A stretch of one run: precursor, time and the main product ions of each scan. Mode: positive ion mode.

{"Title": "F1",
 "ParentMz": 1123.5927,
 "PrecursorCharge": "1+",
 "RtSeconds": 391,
 "mass": [229.1587, 244.1335, 584.2825, 230.1623, 513.2772, 562.3003, 360.2009, 104.0551, 674.3972, 203.1063, 652.4139, 136.0782, 185.0955, 440.2579, 585.2852, 169.1367, 183.1526, 400.1914, 197.1321, 512.1941, 600.2482, 563.3035],
 "rel": [100, 20, 16, 11, 11, 8, 7, 7, 7, 6, 5, 5, 5, 5, 4, 4, 4, 3, 3, 3, 3, 3]}

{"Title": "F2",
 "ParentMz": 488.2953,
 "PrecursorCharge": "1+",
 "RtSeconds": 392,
 "mass": [70.0668, 229.1578, 136.0778, 230.1613, 72.0824, 56.0511, 244.1324, 86.0983, 71.0701, 104.0548, 235.1472, 110.0733, 183.1520, 84.0826, 185.0949],
 "rel": [100, 64, 12, 7, 5, 5, 5, 5, 4, 4, 4, 3, 3, 3, 2]}

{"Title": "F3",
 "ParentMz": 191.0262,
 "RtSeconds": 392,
 "mass": [70.0668, 86.0981, 98.9771, 116.0725, 120.0826, 72.0824, 185.1675, 110.0731, 71.0701, 116.9878, 104.0546, 183.1518, 98.0618, 147.0784, 169.1359, 84.0461, 130.0670, 129.1042, 181.0996, 84.0825, 121.0860, 167.0839],
 "rel": [100, 37, 33, 28, 25, 22, 13, 6, 5, 5, 4, 4, 4, 4, 4, 4, 3, 3, 3, 2, 2, 2]}

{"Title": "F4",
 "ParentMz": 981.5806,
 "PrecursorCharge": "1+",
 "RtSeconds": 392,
 "mass": [229.1586, 70.0670, 244.1334, 230.1622, 513.2770, 584.2823, 562.3001, 136.0782, 360.2007, 104.0551, 203.1062, 491.2948, 183.1525, 235.1481, 652.4136, 674.3970, 514.2799, 86.0985, 185.0954, 440.2580, 400.1909, 197.1320],
 "rel": [100, 34, 12, 12, 9, 7, 6, 5, 4, 4, 4, 3, 3, 3, 3, 3, 3, 3, 3, 2, 2, 2]}

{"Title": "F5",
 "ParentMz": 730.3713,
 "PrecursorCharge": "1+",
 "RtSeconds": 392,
 "mass": [70.0670, 229.1583, 244.1331, 86.0984, 136.0780, 428.2206, 147.0789, 203.1060, 169.1364, 72.0826, 245.1171, 244.1692, 226.1222, 217.1372, 197.1318, 129.1045, 120.0830, 84.0827, 230.1619, 183.1523, 155.0841, 71.0703],
 "rel": [100, 48, 28, 13, 11, 11, 9, 9, 8, 8, 7, 6, 6, 6, 6, 6, 6, 6, 5, 5, 5, 4]}

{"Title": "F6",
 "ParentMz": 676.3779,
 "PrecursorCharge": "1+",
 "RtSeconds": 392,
 "mass": [70.0670, 229.1584, 244.1331, 86.0984, 147.0789, 136.0780, 72.0826, 169.1364, 84.0827, 129.1046, 203.1061, 197.1318, 428.2199, 120.0830, 71.0703, 244.1691, 183.1524, 110.0734, 245.1170, 217.1372, 155.0841, 230.1620],
 "rel": [100, 30, 30, 15, 10, 9, 9, 8, 7, 6, 6, 6, 5, 5, 4, 4, 4, 4, 4, 4, 4, 3]}

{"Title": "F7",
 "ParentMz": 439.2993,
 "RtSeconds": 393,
 "mass": [70.0668, 229.1577, 136.0778, 230.1612, 86.0982, 72.0824, 235.1472, 244.1323, 110.0732, 71.0701, 183.1520, 116.0726, 84.0826, 56.0511, 104.0548, 169.1361],
 "rel": [100, 88, 14, 10, 7, 7, 7, 6, 5, 4, 4, 3, 3, 3, 3, 2]}

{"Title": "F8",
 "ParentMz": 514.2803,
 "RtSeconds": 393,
 "mass": [70.0667, 229.1575, 136.0776, 72.0823, 230.1609, 110.0731, 71.0700, 86.0981, 235.1468, 56.0511, 183.1518, 84.0825, 244.1320],
 "rel": [100, 47, 13, 6, 5, 5, 5, 4, 4, 3, 2, 2, 2]}

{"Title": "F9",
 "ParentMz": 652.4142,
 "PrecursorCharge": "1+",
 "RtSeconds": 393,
 "mass": [70.0670, 229.1586, 244.1333, 110.0735, 183.1525, 211.1478, 428.2211, 86.0985, 223.1592, 251.1544, 203.1063, 136.0781, 169.1366, 147.0790, 116.0729, 245.1173, 197.1320, 72.0827, 129.1047, 226.1225, 84.0828, 217.1373],
 "rel": [100, 49, 44, 24, 19, 17, 17, 16, 13, 12, 11, 10, 10, 9, 8, 8, 7, 7, 7, 7, 7, 7]}

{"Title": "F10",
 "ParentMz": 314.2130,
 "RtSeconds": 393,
 "mass": [229.1578, 70.0669, 230.1612, 86.0982, 235.1472, 72.0824, 136.0778, 116.0726, 244.1324, 110.0733],
 "rel": [100, 37, 12, 7, 6, 5, 4, 4, 3, 2]}

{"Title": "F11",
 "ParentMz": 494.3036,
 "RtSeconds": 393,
 "mass": [70.0668, 229.1577, 136.0777, 230.1612, 110.0732, 72.0824, 235.1471, 86.0982, 71.0701, 183.1519, 244.1323, 84.0826],
 "rel": [100, 59, 16, 7, 6, 6, 5, 5, 5, 3, 3, 3]}

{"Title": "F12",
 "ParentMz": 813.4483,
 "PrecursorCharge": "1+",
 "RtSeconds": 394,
 "mass": [70.0670, 229.1584, 203.1062, 136.0781, 244.1695, 230.1621, 513.2767, 86.0984, 244.1332, 129.1046, 217.1373, 84.0828, 411.1939, 197.1319, 491.2943, 183.1524, 72.0826, 110.0735, 211.1477, 120.0831, 340.1561, 226.1222],
 "rel": [100, 95, 18, 15, 12, 11, 11, 11, 10, 9, 9, 8, 8, 7, 7, 7, 7, 6, 5, 5, 5, 4]}

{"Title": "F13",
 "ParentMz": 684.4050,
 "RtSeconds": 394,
 "mass": [70.0670, 229.1584, 244.1331, 86.0984, 136.0780, 428.2202, 84.0827, 72.0826, 203.1061, 155.0841, 147.0789, 183.1524, 129.1046, 169.1364, 245.1171, 120.0830, 217.1371, 226.1222, 244.1692, 110.0734, 211.1477, 71.0703],
 "rel": [100, 33, 18, 15, 12, 10, 8, 8, 8, 7, 7, 7, 7, 6, 6, 6, 5, 5, 5, 5, 4, 4]}

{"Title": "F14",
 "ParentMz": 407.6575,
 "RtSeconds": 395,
 "mass": [229.1577, 70.0668, 136.0777, 230.1612, 110.0732, 86.0982, 235.1471, 72.0824, 251.1534, 183.1519, 116.0725, 71.0701, 223.1585, 84.0825, 244.1322, 129.1042, 211.1471, 120.0827],
 "rel": [100, 91, 13, 12, 10, 9, 7, 7, 6, 5, 5, 4, 4, 4, 3, 3, 2, 2]}

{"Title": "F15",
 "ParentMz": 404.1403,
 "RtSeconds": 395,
 "mass": [70.0667, 229.1574, 136.0776, 110.0731, 230.1609, 86.0981, 72.0823, 235.1468, 116.0725, 251.1530, 183.1517, 71.0701, 84.0825, 223.1582, 129.1042, 244.1319, 120.0826, 211.1469],
 "rel": [100, 91, 14, 11, 10, 10, 8, 6, 6, 5, 5, 5, 4, 3, 3, 3, 2, 2]}

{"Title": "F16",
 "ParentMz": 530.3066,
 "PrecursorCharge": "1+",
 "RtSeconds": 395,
 "mass": [70.0668, 229.1577, 136.0777, 110.0732, 230.1612, 72.0824, 183.1519, 86.0982, 71.0701, 235.1472, 251.1534, 223.1585, 244.1324, 84.0825, 211.1471],
 "rel": [100, 56, 17, 12, 7, 6, 6, 6, 5, 5, 4, 4, 3, 2, 2]}

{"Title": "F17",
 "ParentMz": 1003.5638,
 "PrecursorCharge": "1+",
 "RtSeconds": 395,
 "mass": [229.1587, 70.0671, 513.2770, 230.1622, 136.0782, 244.1334, 183.1525, 514.2802, 86.0985, 235.1482, 491.2947, 203.1062, 576.3608, 211.1478, 226.1226, 110.0735, 400.1910, 129.1047, 84.0828, 529.2426, 72.0827, 263.1435],
 "rel": [100, 49, 17, 12, 9, 7, 6, 5, 5, 4, 4, 4, 4, 4, 4, 4, 4, 3, 3, 3, 3, 3]}

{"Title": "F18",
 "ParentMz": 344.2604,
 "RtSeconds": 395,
 "mass": [229.1574, 70.0668, 86.0981, 230.1609, 72.0824, 110.0731, 136.0776, 116.0725, 251.1530, 235.1469, 84.0461, 84.0825, 183.1517, 223.1582, 120.0827, 71.0701, 130.0670, 211.1469, 129.1042, 244.1320, 188.0732],
 "rel": [100, 68, 15, 11, 9, 8, 6, 6, 6, 6, 3, 3, 3, 3, 3, 3, 3, 3, 3, 3, 2]}

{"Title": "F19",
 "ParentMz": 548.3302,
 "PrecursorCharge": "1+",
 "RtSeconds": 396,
 "mass": [70.0668, 229.1577, 136.0777, 183.1519, 110.0732, 72.0823, 230.1612, 86.0982, 71.0701, 235.1472, 211.1471, 251.1535, 223.1585, 116.0725, 84.0825, 244.1324],
 "rel": [100, 48, 18, 7, 7, 6, 6, 6, 5, 4, 4, 4, 4, 3, 3, 2]}

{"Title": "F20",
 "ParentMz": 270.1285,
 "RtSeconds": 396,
 "mass": [229.1576, 70.0668, 86.0981, 116.0725, 120.0827, 230.1611, 110.0731, 72.0824, 251.1533, 245.1313, 130.0670, 244.1322, 235.1471, 188.0732, 223.1583, 136.0776, 84.0461, 71.0701, 98.0618, 129.1042, 84.0825, 183.1518],
 "rel": [100, 61, 16, 16, 12, 12, 10, 8, 8, 5, 5, 4, 4, 3, 3, 3, 3, 3, 2, 2, 2, 2]}

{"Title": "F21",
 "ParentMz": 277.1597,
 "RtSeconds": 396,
 "mass": [229.1576, 70.0668, 86.0982, 116.0726, 110.0732, 120.0827, 230.1611, 251.1532, 72.0824, 130.0671, 136.0777, 245.1316, 84.0462, 188.0733, 223.1583, 71.0702, 84.0826, 98.0619, 244.1321, 235.1470, 129.1042, 199.1833],
 "rel": [100, 72, 24, 24, 17, 17, 10, 10, 9, 7, 5, 4, 4, 4, 4, 3, 3, 3, 3, 3, 3, 2]}

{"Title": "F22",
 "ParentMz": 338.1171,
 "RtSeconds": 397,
 "mass": [229.1576, 70.0668, 86.0981, 251.1533, 110.0731, 116.0725, 230.1611, 72.0824, 223.1583, 188.0733, 130.0670, 211.1470, 136.0776, 120.0827, 183.1518, 84.0461, 235.1470, 244.1322, 84.0825, 129.1042, 326.2108, 71.0701],
 "rel": [100, 63, 20, 19, 19, 14, 12, 9, 9, 7, 7, 6, 6, 5, 5, 5, 5, 5, 4, 4, 3, 3]}

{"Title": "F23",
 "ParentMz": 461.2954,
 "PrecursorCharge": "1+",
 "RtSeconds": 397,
 "mass": [70.0669, 229.1582, 110.0733, 251.1540, 223.1588, 211.1475, 136.0779, 86.0983, 183.1522, 116.0727, 230.1618, 72.0826, 244.1329, 326.2122, 235.1477, 178.1368, 84.0827, 129.1044, 461.2937, 71.0702, 252.1578, 428.2202],
 "rel": [100, 98, 42, 31, 23, 17, 16, 15, 14, 14, 11, 8, 8, 7, 6, 6, 5, 5, 4, 4, 4, 4]}

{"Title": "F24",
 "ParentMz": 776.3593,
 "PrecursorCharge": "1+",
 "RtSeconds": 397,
 "mass": [70.0670, 136.0780, 155.0841, 86.0984, 229.1584, 428.2206, 127.0889, 183.1524, 203.1061, 244.1695, 84.0827, 129.1046, 226.1222, 217.1371, 268.1699, 211.1476, 181.1002, 110.0734, 72.0826, 120.0830, 411.1936, 331.1664],
 "rel": [100, 26, 19, 17, 14, 14, 13, 12, 10, 9, 8, 7, 7, 6, 6, 6, 6, 5, 5, 5, 4, 4]}

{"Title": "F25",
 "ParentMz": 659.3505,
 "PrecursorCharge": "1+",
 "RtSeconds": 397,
 "mass": [70.0668, 110.0732, 183.1520, 211.1472, 223.1585, 251.1537, 86.0982, 116.0726, 136.0778, 155.0838, 178.1366, 229.1579, 244.1326, 326.2117, 127.0886, 203.1057, 428.2195, 84.0826, 129.1043, 268.1692, 385.2495, 72.0825],
 "rel": [100, 54, 39, 32, 27, 26, 23, 19, 19, 16, 15, 12, 9, 9, 8, 8, 7, 6, 6, 6, 5, 5]}

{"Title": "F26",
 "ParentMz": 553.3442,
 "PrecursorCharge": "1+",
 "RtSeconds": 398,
 "mass": [70.0668, 229.1576, 110.0731, 183.1518, 211.1470, 251.1534, 136.0776, 223.1583, 86.0981, 116.0724, 326.2112, 72.0824, 84.0825, 244.1322, 155.0836, 178.1364, 71.0701, 129.1042, 230.1612, 203.1054, 120.0826, 235.1471],
 "rel": [100, 41, 22, 20, 19, 16, 15, 15, 14, 11, 7, 7, 5, 5, 5, 4, 4, 4, 4, 3, 3, 3]}

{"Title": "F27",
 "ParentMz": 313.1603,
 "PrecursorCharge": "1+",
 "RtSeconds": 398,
 "mass": [70.0669, 229.1578, 110.0732, 251.1535, 116.0726, 86.0982, 223.1585, 120.0828, 72.0825, 211.1472, 230.1614, 183.1520, 129.1043, 84.0826, 136.0777, 130.0672, 244.1325, 252.1573, 84.0462, 71.0702, 104.0548, 188.0734],
 "rel": [100, 75, 46, 42, 39, 35, 18, 16, 15, 12, 8, 7, 7, 6, 5, 5, 5, 5, 5, 4, 3, 3]}

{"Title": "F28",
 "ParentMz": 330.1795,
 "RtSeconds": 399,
 "mass": [70.0667, 229.1575, 251.1533, 110.0731, 116.0724, 86.0981, 223.1582, 211.1469, 120.0826, 72.0823, 326.2110, 183.1517, 230.1611, 244.1322, 129.1041, 252.1570, 84.0824, 136.0775, 130.0670, 84.0461, 71.0700, 203.1054],
 "rel": [100, 94, 64, 52, 39, 34, 28, 21, 20, 15, 13, 11, 11, 9, 8, 8, 7, 7, 5, 5, 4, 4]}

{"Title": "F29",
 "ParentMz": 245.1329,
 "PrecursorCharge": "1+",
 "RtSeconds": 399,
 "mass": [70.0670, 229.1583, 116.0728, 110.0734, 86.0984, 120.0830, 245.1322, 223.1590, 211.1476, 230.1619, 72.0826, 183.1523, 117.0761, 185.1679, 71.0703, 98.0621, 178.1369, 217.1371, 130.0673, 129.1045, 154.0762, 215.1425],
 "rel": [100, 99, 92, 50, 41, 30, 19, 19, 13, 11, 10, 5, 5, 4, 4, 4, 4, 4, 4, 3, 3, 3]}

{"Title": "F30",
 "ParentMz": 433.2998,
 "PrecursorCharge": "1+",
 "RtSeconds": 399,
 "mass": [70.0668, 110.0731, 251.1532, 229.1575, 223.1582, 86.0981, 211.1469, 116.0724, 183.1518, 72.0824, 178.1364, 326.2105, 136.0776, 84.0825, 129.1041, 244.1322, 120.0826, 252.1570, 71.0701, 230.1611, 111.0764, 84.0461],
 "rel": [100, 72, 44, 41, 32, 24, 20, 19, 18, 10, 8, 8, 8, 8, 7, 6, 5, 5, 5, 4, 4, 4]}

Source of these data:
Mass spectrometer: Q Exactive
Preparation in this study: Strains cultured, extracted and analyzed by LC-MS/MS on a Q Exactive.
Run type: pooled QC
Data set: Tiny Earth JGI strains Batch 1
